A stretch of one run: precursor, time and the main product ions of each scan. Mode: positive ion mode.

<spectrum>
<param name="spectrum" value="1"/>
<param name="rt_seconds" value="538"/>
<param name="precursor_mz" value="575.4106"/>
<mz_values>117.090 175.131 215.148 233.172 186.122 81.030 559.487 575.412 277.217 297.242</mz_values>
<intensity_values>999 506 460 417 382 314 299 276 273 230</intensity_values>
</spectrum>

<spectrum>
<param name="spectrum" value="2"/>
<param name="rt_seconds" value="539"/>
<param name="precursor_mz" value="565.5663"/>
<mz_values>565.573 282.278 310.311 548.502 262.251 175.136 117.090 311.315 299.312 563.365</mz_values>
<intensity_values>999 730 619 340 334 322 277 199 193 176</intensity_values>
</spectrum>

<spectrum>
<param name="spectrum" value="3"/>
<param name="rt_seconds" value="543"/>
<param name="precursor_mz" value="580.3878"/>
<mz_values>580.386 227.198 299.259 255.231 281.251 324.289 577.398 215.143 186.125 282.285</mz_values>
<intensity_values>999 161 139 130 74 70 63 60 56 53</intensity_values>
</spectrum>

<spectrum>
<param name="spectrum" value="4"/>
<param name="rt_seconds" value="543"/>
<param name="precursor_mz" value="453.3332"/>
<mz_values>453.336 187.037 188.042 98.983 205.042 165.090 451.194 451.319 435.376 451.378</mz_values>
<intensity_values>999 533 159 136 60 53 53 45 44 40</intensity_values>
</spectrum>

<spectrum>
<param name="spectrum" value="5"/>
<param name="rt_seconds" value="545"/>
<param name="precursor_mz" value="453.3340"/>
<mz_values>453.331 187.036 205.048 98.984 188.037 267.180 157.090 303.197 198.037 200.150</mz_values>
<intensity_values>999 746 146 115 89 47 35 35 28 28</intensity_values>
</spectrum>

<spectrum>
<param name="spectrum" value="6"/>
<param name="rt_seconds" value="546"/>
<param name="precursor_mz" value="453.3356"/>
<mz_values>453.332 187.037 188.039 98.983 171.074 337.779 98.969 205.050 371.161 404.202</mz_values>
<intensity_values>999 444 78 74 31 23 19 17 16 16</intensity_values>
</spectrum>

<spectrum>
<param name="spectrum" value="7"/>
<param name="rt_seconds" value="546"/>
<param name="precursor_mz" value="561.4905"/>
<mz_values>310.312 282.279 558.375 561.487 281.295 309.328 558.876 559.378 327.338 299.305</mz_values>
<intensity_values>999 861 265 207 185 183 178 172 143 125</intensity_values>
</spectrum>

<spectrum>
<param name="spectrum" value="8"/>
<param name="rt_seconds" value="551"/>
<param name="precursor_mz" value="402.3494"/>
<mz_values>402.350 137.058 138.068 177.090 136.053 164.080 191.104 150.063 151.079 178.096</mz_values>
<intensity_values>999 339 251 244 150 59 51 45 40 38</intensity_values>
</spectrum>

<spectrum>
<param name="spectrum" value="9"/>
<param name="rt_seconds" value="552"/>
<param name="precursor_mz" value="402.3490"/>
<mz_values>402.350 177.090 137.059 400.296 136.050 138.067 150.068 163.077 178.095 355.213</mz_values>
<intensity_values>999 491 314 87 75 73 57 57 53 40</intensity_values>
</spectrum>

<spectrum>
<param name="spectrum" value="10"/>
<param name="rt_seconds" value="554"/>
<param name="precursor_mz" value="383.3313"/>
<mz_values>381.329 173.108 187.121 160.100 186.113 174.108 185.106 97.097 365.328 272.217</mz_values>
<intensity_values>999 378 285 205 127 116 87 76 76 72</intensity_values>
</spectrum>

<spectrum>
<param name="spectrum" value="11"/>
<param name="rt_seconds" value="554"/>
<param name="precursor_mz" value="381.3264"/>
<mz_values>381.328 173.106 187.123 185.105 160.102 188.125 97.099 159.092 171.093 210.126</mz_values>
<intensity_values>999 295 257 159 128 123 89 81 81 70</intensity_values>
</spectrum>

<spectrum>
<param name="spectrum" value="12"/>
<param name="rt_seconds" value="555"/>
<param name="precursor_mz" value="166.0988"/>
<mz_values>166.097 124.086 84.045 125.836 83.060</mz_values>
<intensity_values>999 407 105 48 40</intensity_values>
</spectrum>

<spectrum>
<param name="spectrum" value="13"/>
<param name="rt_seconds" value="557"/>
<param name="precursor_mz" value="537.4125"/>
<mz_values>537.415 282.278 101.070 299.298 298.277 270.284 371.146 250.248 251.185 210.805</mz_values>
<intensity_values>999 114 41 41 23 22 21 20 20 19</intensity_values>
</spectrum>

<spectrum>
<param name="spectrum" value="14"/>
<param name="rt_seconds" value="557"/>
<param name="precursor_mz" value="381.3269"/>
<mz_values>381.329 173.109 187.119 174.113 188.130 229.167 186.114 211.122 88.046 172.105</mz_values>
<intensity_values>999 482 167 120 93 89 82 60 58 54</intensity_values>
</spectrum>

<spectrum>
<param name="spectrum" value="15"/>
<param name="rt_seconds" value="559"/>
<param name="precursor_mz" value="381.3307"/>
<mz_values>173.110 187.121 185.103 213.140 186.111 135.114 184.123 195.120 143.065 213.185</mz_values>
<intensity_values>999 776 507 380 246 231 231 231 209 209</intensity_values>
</spectrum>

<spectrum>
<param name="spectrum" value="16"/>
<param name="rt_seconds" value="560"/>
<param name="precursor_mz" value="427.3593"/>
<mz_values>165.091 427.357 177.094 175.110 191.104 219.136 205.124 345.284 149.094 163.110</mz_values>
<intensity_values>999 315 148 109 95 85 84 81 74 70</intensity_values>
</spectrum>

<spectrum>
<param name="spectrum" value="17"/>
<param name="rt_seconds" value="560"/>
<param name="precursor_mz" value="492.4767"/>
<mz_values>236.235 98.986 492.471 453.338 264.261 489.342 165.091 212.199 187.033 489.400</mz_values>
<intensity_values>999 853 584 538 350 298 280 240 210 187</intensity_values>
</spectrum>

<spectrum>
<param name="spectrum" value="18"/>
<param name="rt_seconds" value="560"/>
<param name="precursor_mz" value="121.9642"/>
<mz_values>121.965 93.070</mz_values>
<intensity_values>999 169</intensity_values>
</spectrum>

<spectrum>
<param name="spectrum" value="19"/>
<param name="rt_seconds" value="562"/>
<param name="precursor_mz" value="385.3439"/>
<mz_values>383.345 109.063 173.108 163.150 338.345 341.193 160.096 97.065 383.270 131.084</mz_values>
<intensity_values>999 204 175 123 104 93 85 81 81 64</intensity_values>
</spectrum>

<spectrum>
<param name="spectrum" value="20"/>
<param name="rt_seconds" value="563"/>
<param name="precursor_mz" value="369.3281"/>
<mz_values>369.325 187.123 188.124 309.276 326.131 161.134 367.328 354.298 199.123 201.106</mz_values>
<intensity_values>999 216 72 64 44 43 40 35 32 32</intensity_values>
</spectrum>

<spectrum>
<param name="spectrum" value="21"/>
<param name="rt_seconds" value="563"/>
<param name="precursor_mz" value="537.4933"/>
<mz_values>537.488 262.252 518.490 236.236 282.278 519.497 263.257 254.249 264.274 520.504</mz_values>
<intensity_values>999 703 571 359 335 335 309 153 145 138</intensity_values>
</spectrum>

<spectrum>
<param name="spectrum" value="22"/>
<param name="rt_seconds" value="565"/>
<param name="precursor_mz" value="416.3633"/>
<mz_values>416.364 151.075 191.106 150.066 152.080 119.086 123.083 177.089 149.094 204.112</mz_values>
<intensity_values>999 700 261 187 86 75 74 43 35 35</intensity_values>
</spectrum>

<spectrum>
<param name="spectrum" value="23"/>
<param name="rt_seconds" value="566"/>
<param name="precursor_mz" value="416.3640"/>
<mz_values>416.364 151.075 191.106 150.066 152.079 177.091 123.078 95.083 119.087 164.083</mz_values>
<intensity_values>999 743 244 193 107 105 47 41 39 38</intensity_values>
</spectrum>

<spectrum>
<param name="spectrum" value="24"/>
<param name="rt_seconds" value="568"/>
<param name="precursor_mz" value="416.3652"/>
<mz_values>416.365 151.075 191.106 150.070 177.088 152.077 135.079 414.361 206.107 123.078</mz_values>
<intensity_values>999 849 301 161 117 111 89 87 72 67</intensity_values>
</spectrum>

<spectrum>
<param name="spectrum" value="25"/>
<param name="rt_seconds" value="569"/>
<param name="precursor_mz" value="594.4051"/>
<mz_values>594.404 310.315 255.234 227.194 311.296 592.439 283.255 591.926 117.093 429.370</mz_values>
<intensity_values>999 126 107 87 80 71 67 60 58 54</intensity_values>
</spectrum>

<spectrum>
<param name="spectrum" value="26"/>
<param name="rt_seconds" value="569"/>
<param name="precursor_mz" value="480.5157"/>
<mz_values>480.516 98.982 228.235 163.144 314.959 478.449 435.372 156.078 229.248 309.107</mz_values>
<intensity_values>999 56 38 37 32 29 28 27 25 25</intensity_values>
</spectrum>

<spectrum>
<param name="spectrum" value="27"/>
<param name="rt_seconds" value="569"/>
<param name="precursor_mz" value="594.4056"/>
<mz_values>594.403 227.200 283.260 591.920 310.314 282.279 309.332 452.815 576.871 329.728</mz_values>
<intensity_values>999 143 86 54 49 45 44 37 37 34</intensity_values>
</spectrum>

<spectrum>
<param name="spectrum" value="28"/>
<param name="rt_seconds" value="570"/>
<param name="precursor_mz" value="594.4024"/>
<mz_values>594.406 283.271 227.204 310.313 309.325 255.232 384.694 312.316 216.094 121.107</mz_values>
<intensity_values>999 123 99 86 69 56 46 42 40 39</intensity_values>
</spectrum>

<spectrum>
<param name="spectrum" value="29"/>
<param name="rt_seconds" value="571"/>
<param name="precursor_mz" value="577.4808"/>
<mz_values>577.481 575.398 299.258 321.239 281.249 253.253 227.198 575.448 239.240 574.877</mz_values>
<intensity_values>999 302 275 96 87 53 50 45 42 38</intensity_values>
</spectrum>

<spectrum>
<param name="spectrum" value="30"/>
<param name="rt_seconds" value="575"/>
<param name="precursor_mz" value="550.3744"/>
<mz_values>550.378 479.331 547.507 264.264 547.353 227.201 211.045 164.211 251.257 282.276</mz_values>
<intensity_values>999 170 144 133 133 127 115 95 95 95</intensity_values>
</spectrum>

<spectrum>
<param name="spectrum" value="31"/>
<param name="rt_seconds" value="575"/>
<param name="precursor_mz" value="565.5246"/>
<mz_values>563.501 279.232 282.279 284.293 552.538 310.308 265.253 550.524 95.083 109.101</mz_values>
<intensity_values>999 251 215 128 113 112 97 90 71 60</intensity_values>
</spectrum>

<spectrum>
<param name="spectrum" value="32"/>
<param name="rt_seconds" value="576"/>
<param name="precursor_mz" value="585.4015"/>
<mz_values>265.251 283.260 582.361 282.281 279.228 564.516 284.263 300.290 129.094 247.239</mz_values>
<intensity_values>999 890 368 216 180 171 164 154 147 128</intensity_values>
</spectrum>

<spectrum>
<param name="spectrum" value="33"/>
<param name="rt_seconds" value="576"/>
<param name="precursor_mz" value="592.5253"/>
<mz_values>592.532 589.437 310.311 590.463 590.386 589.345 590.510 174.139 524.377 590.625</mz_values>
<intensity_values>999 235 137 134 132 116 112 110 94 87</intensity_values>
</spectrum>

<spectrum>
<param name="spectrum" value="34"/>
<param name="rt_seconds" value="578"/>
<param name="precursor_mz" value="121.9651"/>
<mz_values>121.965 95.061</mz_values>
<intensity_values>999 65</intensity_values>
</spectrum>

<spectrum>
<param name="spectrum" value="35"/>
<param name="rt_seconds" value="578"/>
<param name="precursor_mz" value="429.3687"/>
<mz_values>429.373 165.091 427.305 177.089 275.196 166.094 205.126 163.113 317.241 167.072</mz_values>
<intensity_values>999 596 302 109 104 90 90 66 62 59</intensity_values>
</spectrum>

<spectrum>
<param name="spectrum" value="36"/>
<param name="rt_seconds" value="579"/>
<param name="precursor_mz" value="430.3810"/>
<mz_values>165.091 430.378 166.092 191.108 163.110 164.080 428.310 205.120 121.100 289.214</mz_values>
<intensity_values>999 845 168 141 139 106 104 98 74 69</intensity_values>
</spectrum>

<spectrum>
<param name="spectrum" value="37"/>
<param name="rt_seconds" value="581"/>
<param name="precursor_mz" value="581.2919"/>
<mz_values>452.362 453.365 262.255 562.535 563.525 279.231 578.459 545.513 283.260 185.149</mz_values>
<intensity_values>999 320 281 122 118 112 103 90 82 77</intensity_values>
</spectrum>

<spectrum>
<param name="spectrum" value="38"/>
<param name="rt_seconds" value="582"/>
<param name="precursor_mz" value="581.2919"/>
<mz_values>452.360 453.361 562.521 262.252 581.287 563.537 250.253 454.367 135.117 186.069</mz_values>
<intensity_values>999 511 477 267 228 210 198 173 143 131</intensity_values>
</spectrum>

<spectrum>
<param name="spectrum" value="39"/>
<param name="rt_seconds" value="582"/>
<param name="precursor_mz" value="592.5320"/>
<mz_values>592.530 589.401 590.379 576.553 310.312 461.039 590.954 532.464 502.335 409.795</mz_values>
<intensity_values>999 133 86 84 74 74 74 65 63 61</intensity_values>
</spectrum>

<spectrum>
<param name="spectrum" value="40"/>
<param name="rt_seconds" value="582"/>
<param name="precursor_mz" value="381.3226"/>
<mz_values>381.328 187.122 211.124 197.109 212.130 186.112 198.115 175.136 230.096 242.146</mz_values>
<intensity_values>999 273 239 117 97 94 94 62 62 56</intensity_values>
</spectrum>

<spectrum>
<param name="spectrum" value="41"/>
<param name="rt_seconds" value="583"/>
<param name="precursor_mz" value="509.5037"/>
<mz_values>509.508 254.247 282.280 226.212 299.311 283.287 281.289 144.083 253.260 172.980</mz_values>
<intensity_values>999 850 689 227 161 138 135 132 129 112</intensity_values>
</spectrum>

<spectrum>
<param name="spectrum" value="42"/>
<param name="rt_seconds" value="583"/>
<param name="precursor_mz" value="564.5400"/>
<mz_values>564.541 546.528 547.532 561.320 562.330 310.307 266.281 282.275 284.294 309.329</mz_values>
<intensity_values>999 865 401 401 370 308 303 277 245 210</intensity_values>
</spectrum>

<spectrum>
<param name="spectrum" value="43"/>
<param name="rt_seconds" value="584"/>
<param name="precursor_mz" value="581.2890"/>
<mz_values>452.363 453.363 262.255 579.444 581.283 562.510 454.362 239.748 282.279 242.102</mz_values>
<intensity_values>999 308 234 126 110 103 95 89 89 79</intensity_values>
</spectrum>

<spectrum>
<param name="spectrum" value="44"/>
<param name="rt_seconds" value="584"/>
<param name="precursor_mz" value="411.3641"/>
<mz_values>411.359 83.085 303.008 409.211 109.066 81.076 148.890 262.194 161.135 140.151</mz_values>
<intensity_values>999 150 113 94 92 82 77 77 75 69</intensity_values>
</spectrum>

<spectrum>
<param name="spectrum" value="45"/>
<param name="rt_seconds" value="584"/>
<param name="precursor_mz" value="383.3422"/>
<mz_values>383.344 187.121 381.334 186.114 173.106 199.127 381.203 212.126 213.137 168.069</mz_values>
<intensity_values>999 390 148 108 67 54 54 43 37 32</intensity_values>
</spectrum>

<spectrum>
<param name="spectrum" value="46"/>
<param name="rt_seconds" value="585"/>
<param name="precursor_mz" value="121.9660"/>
<mz_values>121.965 98.949</mz_values>
<intensity_values>999 41</intensity_values>
</spectrum>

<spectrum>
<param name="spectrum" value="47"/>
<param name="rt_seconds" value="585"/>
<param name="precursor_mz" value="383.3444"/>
<mz_values>383.342 187.123 186.117 199.122 173.109 188.123 185.106 213.142 381.327 101.116</mz_values>
<intensity_values>999 264 60 43 39 39 30 27 25 24</intensity_values>
</spectrum>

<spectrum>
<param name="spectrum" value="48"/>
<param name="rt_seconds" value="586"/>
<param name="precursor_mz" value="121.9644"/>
<mz_values>121.966 122.074 121.080 122.099 120.968</mz_values>
<intensity_values>999 72 56 54 38</intensity_values>
</spectrum>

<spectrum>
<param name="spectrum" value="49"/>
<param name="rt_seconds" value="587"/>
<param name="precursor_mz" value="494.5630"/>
<mz_values>494.561 212.200 187.034 363.063 98.983 453.337 475.403 165.925 137.091 460.962</mz_values>
<intensity_values>999 271 150 100 89 71 71 64 62 62</intensity_values>
</spectrum>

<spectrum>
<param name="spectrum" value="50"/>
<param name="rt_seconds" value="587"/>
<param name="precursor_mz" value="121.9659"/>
<mz_values>121.966 81.041 95.048 80.937 80.048</mz_values>
<intensity_values>999 47 39 33 32</intensity_values>
</spectrum>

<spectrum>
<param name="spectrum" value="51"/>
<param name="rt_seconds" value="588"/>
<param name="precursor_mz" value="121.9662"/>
<mz_values>121.965 98.949 106.076</mz_values>
<intensity_values>999 25 19</intensity_values>
</spectrum>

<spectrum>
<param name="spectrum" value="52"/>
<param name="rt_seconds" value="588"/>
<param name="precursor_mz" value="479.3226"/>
<mz_values>479.325 98.984 311.137 431.357 266.992 267.170 254.981 189.164 193.080 156.172</mz_values>
<intensity_values>999 274 223 150 130 95 92 89 86 83</intensity_values>
</spectrum>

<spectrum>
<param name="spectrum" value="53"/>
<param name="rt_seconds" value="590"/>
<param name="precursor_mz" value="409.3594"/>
<mz_values>409.359 187.121 407.193 121.102 223.163 163.097 200.133 225.140 188.133 302.802</mz_values>
<intensity_values>999 152 108 103 97 87 87 87 84 76</intensity_values>
</spectrum>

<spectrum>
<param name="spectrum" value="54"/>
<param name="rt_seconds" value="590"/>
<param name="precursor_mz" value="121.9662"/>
<mz_values>121.965 100.146 95.057</mz_values>
<intensity_values>999 58 48</intensity_values>
</spectrum>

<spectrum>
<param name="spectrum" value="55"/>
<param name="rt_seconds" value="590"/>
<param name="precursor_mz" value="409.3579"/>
<mz_values>409.356 186.117 187.122 407.338 199.119 171.085 244.216 107.965 172.102 344.221</mz_values>
<intensity_values>999 126 78 72 60 38 34 29 29 29</intensity_values>
</spectrum>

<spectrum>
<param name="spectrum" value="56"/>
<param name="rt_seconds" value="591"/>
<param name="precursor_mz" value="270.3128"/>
<mz_values>230.140 231.122 225.095 84.957 200.130 226.254 212.021 254.247</mz_values>
<intensity_values>999 965 861 758 655 620 551 551</intensity_values>
</spectrum>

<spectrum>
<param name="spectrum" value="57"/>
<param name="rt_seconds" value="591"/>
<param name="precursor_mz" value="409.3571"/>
<mz_values>409.358 187.124 173.101 185.106 186.114 199.124 171.092 269.196 355.125 174.112</mz_values>
<intensity_values>999 128 94 88 70 68 45 39 39 38</intensity_values>
</spectrum>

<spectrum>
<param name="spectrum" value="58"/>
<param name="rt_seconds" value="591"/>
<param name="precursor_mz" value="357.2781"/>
<mz_values>357.276 149.127 161.127 247.170 175.144 261.181 355.283 135.120 109.102 80.095</mz_values>
<intensity_values>999 124 124 121 108 102 94 92 86 83</intensity_values>
</spectrum>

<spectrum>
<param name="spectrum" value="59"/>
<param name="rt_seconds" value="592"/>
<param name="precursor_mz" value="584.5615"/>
<mz_values>584.563 566.552 298.308 582.372 299.260 567.551 268.298 548.538 316.315 269.269</mz_values>
<intensity_values>999 636 433 285 253 234 196 180 174 171</intensity_values>
</spectrum>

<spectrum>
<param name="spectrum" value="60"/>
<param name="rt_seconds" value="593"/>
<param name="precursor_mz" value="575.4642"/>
<mz_values>575.462 573.354 573.417 572.538 238.145 142.940 165.090 195.138 365.263 470.773</mz_values>
<intensity_values>999 169 120 90 81 73 71 68 66 66</intensity_values>
</spectrum>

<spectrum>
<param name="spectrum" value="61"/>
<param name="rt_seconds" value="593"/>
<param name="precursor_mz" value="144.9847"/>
<mz_values>121.966 144.982 131.960</mz_values>
<intensity_values>999 239 104</intensity_values>
</spectrum>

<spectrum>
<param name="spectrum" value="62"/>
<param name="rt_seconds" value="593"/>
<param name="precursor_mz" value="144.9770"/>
<mz_values>121.966 144.981 131.961 123.966</mz_values>
<intensity_values>999 241 124 25</intensity_values>
</spectrum>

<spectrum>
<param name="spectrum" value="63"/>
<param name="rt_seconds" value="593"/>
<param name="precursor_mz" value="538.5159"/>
<mz_values>264.269 520.512 521.516 502.497 282.271 265.269 283.282 252.274 236.237 81.066</mz_values>
<intensity_values>999 354 308 139 127 117 115 98 95 70</intensity_values>
</spectrum>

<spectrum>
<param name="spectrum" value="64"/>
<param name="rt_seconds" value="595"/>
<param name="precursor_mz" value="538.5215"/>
<mz_values>264.268 520.508 265.271 521.511 282.277 252.271 283.280 522.519 502.489 520.457</mz_values>
<intensity_values>999 394 206 203 125 78 48 36 34 34</intensity_values>
</spectrum>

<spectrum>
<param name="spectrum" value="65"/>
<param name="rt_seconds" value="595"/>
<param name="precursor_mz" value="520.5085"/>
<mz_values>264.267 520.512 517.331 282.279 109.100 518.367 502.502 403.255 518.314 252.263</mz_values>
<intensity_values>999 604 230 127 103 103 100 97 91 88</intensity_values>
</spectrum>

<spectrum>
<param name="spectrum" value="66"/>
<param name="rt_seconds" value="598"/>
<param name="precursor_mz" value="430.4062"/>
<mz_values>430.405 165.089 428.299 121.106 90.976 263.065 191.902 205.084 147.120 177.090</mz_values>
<intensity_values>999 197 107 77 72 72 70 63 59 59</intensity_values>
</spectrum>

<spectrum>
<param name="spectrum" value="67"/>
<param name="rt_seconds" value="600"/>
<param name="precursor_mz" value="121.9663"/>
<mz_values>121.965 105.071 103.954</mz_values>
<intensity_values>999 51 39</intensity_values>
</spectrum>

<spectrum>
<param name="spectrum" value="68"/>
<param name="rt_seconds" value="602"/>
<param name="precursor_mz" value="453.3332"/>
<mz_values>453.334 187.034 450.754 451.230 337.171 205.040 336.959 451.151 327.138 321.238</mz_values>
<intensity_values>999 321 79 68 64 59 57 53 51 46</intensity_values>
</spectrum>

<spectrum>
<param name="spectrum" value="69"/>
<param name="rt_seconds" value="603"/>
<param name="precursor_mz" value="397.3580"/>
<mz_values>397.358 187.123 199.123 170.040 215.160 199.074 186.121 271.244 355.300 226.954</mz_values>
<intensity_values>999 173 74 56 56 52 51 47 47 44</intensity_values>
</spectrum>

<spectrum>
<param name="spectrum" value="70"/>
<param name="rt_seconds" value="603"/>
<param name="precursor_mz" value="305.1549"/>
<mz_values>305.157 212.237 91.055 92.062 303.147 180.113 303.303 214.851 258.998</mz_values>
<intensity_values>999 130 69 63 59 43 41 35 35</intensity_values>
</spectrum>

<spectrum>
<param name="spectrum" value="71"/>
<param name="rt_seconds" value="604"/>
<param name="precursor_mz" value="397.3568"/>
<mz_values>397.359 187.121 158.958 240.911 395.152 104.007 382.324 201.115 259.050 159.064</mz_values>
<intensity_values>999 151 64 61 60 47 47 46 44 43</intensity_values>
</spectrum>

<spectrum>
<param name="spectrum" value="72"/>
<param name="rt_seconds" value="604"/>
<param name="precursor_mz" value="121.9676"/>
<mz_values>121.966 80.937</mz_values>
<intensity_values>999 21</intensity_values>
</spectrum>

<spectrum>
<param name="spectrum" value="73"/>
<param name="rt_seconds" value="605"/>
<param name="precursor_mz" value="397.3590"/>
<mz_values>397.358 187.122 395.232 90.976 213.141 173.111 186.119 395.312 297.004 168.036</mz_values>
<intensity_values>999 164 80 75 50 45 43 38 35 33</intensity_values>
</spectrum>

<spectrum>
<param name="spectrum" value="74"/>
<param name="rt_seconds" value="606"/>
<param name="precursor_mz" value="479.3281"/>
<mz_values>479.326 311.137 165.081 362.281 477.373 101.056 430.266 459.264 243.947 133.085</mz_values>
<intensity_values>999 85 67 54 54 51 51 51 49 43</intensity_values>
</spectrum>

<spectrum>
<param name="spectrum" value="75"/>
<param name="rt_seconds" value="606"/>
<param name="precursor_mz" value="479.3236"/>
<mz_values>479.322 311.138 431.351 255.012 200.210 140.074 435.372 439.974 98.985 431.315</mz_values>
<intensity_values>999 124 124 83 79 57 57 57 55 55</intensity_values>
</spectrum>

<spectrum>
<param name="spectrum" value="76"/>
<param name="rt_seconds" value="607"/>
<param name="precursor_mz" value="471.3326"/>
<mz_values>471.329 468.410 468.475 268.953 469.392 428.991 233.026 469.296 469.336 147.012</mz_values>
<intensity_values>999 182 80 71 71 64 62 62 62 58</intensity_values>
</spectrum>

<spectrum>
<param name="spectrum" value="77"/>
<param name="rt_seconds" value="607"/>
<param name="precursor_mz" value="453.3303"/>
<mz_values>453.337 187.035 158.963 350.763 191.116 205.044 85.104 130.968 200.197 339.084</mz_values>
<intensity_values>999 478 88 70 68 65 56 56 54 53</intensity_values>
</spectrum>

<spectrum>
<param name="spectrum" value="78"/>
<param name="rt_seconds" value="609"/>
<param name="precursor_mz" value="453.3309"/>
<mz_values>187.037 239.129 216.928 329.896 223.095 232.732 451.190 451.232 267.174 189.001</mz_values>
<intensity_values>999 298 271 271 250 236 222 201 173 166</intensity_values>
</spectrum>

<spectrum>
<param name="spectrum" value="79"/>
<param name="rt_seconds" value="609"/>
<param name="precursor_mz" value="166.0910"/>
<mz_values>124.086 148.088 83.060 125.069 81.048 108.044</mz_values>
<intensity_values>999 119 117 80 72 42</intensity_values>
</spectrum>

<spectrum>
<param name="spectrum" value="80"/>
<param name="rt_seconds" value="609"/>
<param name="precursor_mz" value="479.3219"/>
<mz_values>479.322 311.135 477.411 431.355 98.984 247.284 135.001 207.955 437.340 217.043</mz_values>
<intensity_values>999 203 82 77 71 68 60 60 51 49</intensity_values>
</spectrum>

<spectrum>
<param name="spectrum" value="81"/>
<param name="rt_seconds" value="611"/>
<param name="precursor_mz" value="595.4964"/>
<mz_values>595.493 592.433 593.169 226.950 518.464 592.264 115.086 529.267 117.067 229.928</mz_values>
<intensity_values>999 99 74 69 69 67 60 58 55 55</intensity_values>
</spectrum>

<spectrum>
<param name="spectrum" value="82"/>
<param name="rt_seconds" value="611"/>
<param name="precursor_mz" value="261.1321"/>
<mz_values>261.131 125.039 259.114 161.064 126.913 203.137 220.170 146.095</mz_values>
<intensity_values>999 111 95 85 67 59 57 54</intensity_values>
</spectrum>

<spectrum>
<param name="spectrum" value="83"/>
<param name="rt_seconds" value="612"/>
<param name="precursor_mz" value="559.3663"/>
<mz_values>163.134 214.150 312.301 457.267 515.320 556.372 422.999 222.920 190.015 457.328</mz_values>
<intensity_values>999 999 999 999 972 918 864 810 783 702</intensity_values>
</spectrum>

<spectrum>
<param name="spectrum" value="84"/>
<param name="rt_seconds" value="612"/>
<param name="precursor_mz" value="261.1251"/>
<mz_values>90.978 147.149 180.112 200.114</mz_values>
<intensity_values>999 566 452 415</intensity_values>
</spectrum>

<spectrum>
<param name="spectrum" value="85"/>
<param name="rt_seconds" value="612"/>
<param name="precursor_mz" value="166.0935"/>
<mz_values>124.087 125.072 149.068 148.084 83.064 84.041 137.012</mz_values>
<intensity_values>999 167 153 147 92 75 72</intensity_values>
</spectrum>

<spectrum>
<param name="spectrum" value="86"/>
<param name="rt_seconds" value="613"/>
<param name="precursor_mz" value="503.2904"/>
<mz_values>501.339 501.375 399.237 458.286 485.275 206.127 277.221 279.824 457.281 371.343</mz_values>
<intensity_values>999 520 479 408 347 326 326 326 296 275</intensity_values>
</spectrum>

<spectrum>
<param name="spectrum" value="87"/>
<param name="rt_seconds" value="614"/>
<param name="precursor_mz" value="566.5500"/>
<mz_values>566.555 548.534 549.546 284.295 550.543 285.297 266.285 531.552 299.283 563.378</mz_values>
<intensity_values>999 371 238 156 70 54 53 45 41 40</intensity_values>
</spectrum>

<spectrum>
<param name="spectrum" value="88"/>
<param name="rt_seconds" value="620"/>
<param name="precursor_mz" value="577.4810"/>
<mz_values>577.484 575.381 186.112 263.237 575.679 575.866 500.241 81.033 575.818 175.130</mz_values>
<intensity_values>999 285 82 66 64 57 55 51 49 47</intensity_values>
</spectrum>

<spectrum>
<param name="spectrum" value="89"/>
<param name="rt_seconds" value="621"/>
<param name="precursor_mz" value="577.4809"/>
<mz_values>577.481 575.380 226.950 83.059 258.008 525.294 101.071 446.146 250.253 366.978</mz_values>
<intensity_values>999 179 38 36 36 36 33 33 30 30</intensity_values>
</spectrum>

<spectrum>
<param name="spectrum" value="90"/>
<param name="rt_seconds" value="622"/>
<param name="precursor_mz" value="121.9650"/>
<mz_values>121.965 82.061</mz_values>
<intensity_values>999 22</intensity_values>
</spectrum>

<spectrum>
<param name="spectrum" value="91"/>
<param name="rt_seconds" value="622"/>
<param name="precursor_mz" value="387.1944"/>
<mz_values>385.358 387.200 385.315 341.304 344.238 160.099 147.089 272.214 283.147 385.061</mz_values>
<intensity_values>999 439 70 62 51 49 47 45 45 45</intensity_values>
</spectrum>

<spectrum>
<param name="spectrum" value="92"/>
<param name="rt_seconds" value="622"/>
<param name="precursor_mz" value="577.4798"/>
<mz_values>577.480 575.375 575.413 575.337 575.527 527.365 389.882 574.362 162.996 374.238</mz_values>
<intensity_values>999 130 110 51 27 19 18 18 17 16</intensity_values>
</spectrum>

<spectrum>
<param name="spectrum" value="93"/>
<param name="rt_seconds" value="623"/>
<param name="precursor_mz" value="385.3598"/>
<mz_values>385.356 383.278 173.108 323.149 260.833 147.061 363.909 271.214 371.231 249.002</mz_values>
<intensity_values>999 125 65 57 53 50 50 48 46 45</intensity_values>
</spectrum>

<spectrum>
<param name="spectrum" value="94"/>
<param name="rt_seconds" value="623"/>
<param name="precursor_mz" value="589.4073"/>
<mz_values>589.409 587.545 308.295 586.488 587.410 309.310 496.449 175.122 215.151 466.269</mz_values>
<intensity_values>999 792 405 380 189 166 129 126 119 104</intensity_values>
</spectrum>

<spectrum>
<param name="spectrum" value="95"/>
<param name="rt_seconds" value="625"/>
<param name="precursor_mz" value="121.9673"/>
<mz_values>121.965 84.047</mz_values>
<intensity_values>999 24</intensity_values>
</spectrum>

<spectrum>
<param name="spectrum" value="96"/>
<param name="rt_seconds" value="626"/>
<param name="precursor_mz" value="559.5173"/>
<mz_values>559.520 145.085 515.316 557.356 556.533 557.283 556.371 525.691 124.087 557.536</mz_values>
<intensity_values>999 71 70 62 47 47 45 43 42 40</intensity_values>
</spectrum>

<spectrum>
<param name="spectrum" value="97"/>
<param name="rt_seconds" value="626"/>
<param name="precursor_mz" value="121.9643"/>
<mz_values>121.966 106.066</mz_values>
<intensity_values>999 65</intensity_values>
</spectrum>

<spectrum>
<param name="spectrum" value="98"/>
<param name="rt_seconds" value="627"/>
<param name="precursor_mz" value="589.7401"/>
<mz_values>587.553 306.277 285.878 587.462 487.171 214.161 563.373 307.279 244.170 243.183</mz_values>
<intensity_values>999 327 246 227 150 146 138 131 123 111</intensity_values>
</spectrum>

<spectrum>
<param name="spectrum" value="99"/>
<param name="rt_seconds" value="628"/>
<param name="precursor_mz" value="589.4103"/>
<mz_values>589.406 587.543 587.427 173.158 185.134 451.229 326.315 215.069 286.997 383.262</mz_values>
<intensity_values>999 204 99 79 68 68 66 55 50 50</intensity_values>
</spectrum>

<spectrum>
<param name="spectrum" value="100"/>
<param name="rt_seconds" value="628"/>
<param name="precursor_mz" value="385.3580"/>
<mz_values>385.356 383.272 173.103 383.336 216.905 340.349 273.196 326.187 103.947 78.069</mz_values>
<intensity_values>999 98 90 75 63 57 51 45 41 35</intensity_values>
</spectrum>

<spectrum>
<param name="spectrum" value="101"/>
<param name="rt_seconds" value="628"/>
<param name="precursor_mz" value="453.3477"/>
<mz_values>187.038 437.351 450.739 223.140 450.414 199.134 258.015 309.047 385.256 381.339</mz_values>
<intensity_values>999 183 137 115 110 101 96 92 78 73</intensity_values>
</spectrum>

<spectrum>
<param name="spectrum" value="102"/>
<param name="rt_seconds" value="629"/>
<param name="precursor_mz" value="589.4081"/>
<mz_values>587.544 589.409 587.485 243.219 117.090 308.294 206.133 212.078 233.176 285.876</mz_values>
<intensity_values>999 908 167 142 133 108 100 100 100 96</intensity_values>
</spectrum>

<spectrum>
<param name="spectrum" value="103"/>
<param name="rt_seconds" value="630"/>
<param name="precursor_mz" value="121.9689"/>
<mz_values>121.965 122.096 122.070</mz_values>
<intensity_values>999 161 77</intensity_values>
</spectrum>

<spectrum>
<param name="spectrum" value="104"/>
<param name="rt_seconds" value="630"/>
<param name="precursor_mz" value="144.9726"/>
<mz_values>121.966 131.961 123.965</mz_values>
<intensity_values>999 116 33</intensity_values>
</spectrum>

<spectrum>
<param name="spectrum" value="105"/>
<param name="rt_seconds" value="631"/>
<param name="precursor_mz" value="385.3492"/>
<mz_values>383.281 383.210 383.447 382.910 349.176 174.118 147.004 159.092 371.235 383.161</mz_values>
<intensity_values>999 710 394 355 342 329 302 302 302 289</intensity_values>
</spectrum>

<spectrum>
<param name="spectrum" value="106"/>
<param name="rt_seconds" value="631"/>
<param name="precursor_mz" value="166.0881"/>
<mz_values>124.087 83.061 125.069 148.084</mz_values>
<intensity_values>999 204 47 44</intensity_values>
</spectrum>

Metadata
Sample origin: Homo sapiens
MS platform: maXis impact HD
Preparation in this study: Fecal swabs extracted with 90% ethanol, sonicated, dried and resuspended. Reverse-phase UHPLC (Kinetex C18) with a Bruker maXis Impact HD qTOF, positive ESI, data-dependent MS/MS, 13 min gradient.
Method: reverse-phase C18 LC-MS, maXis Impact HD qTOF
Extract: 90% ethanol-water
Material: stool (fecal swab)
Study: American Gut Phase 1 - Metabolomics
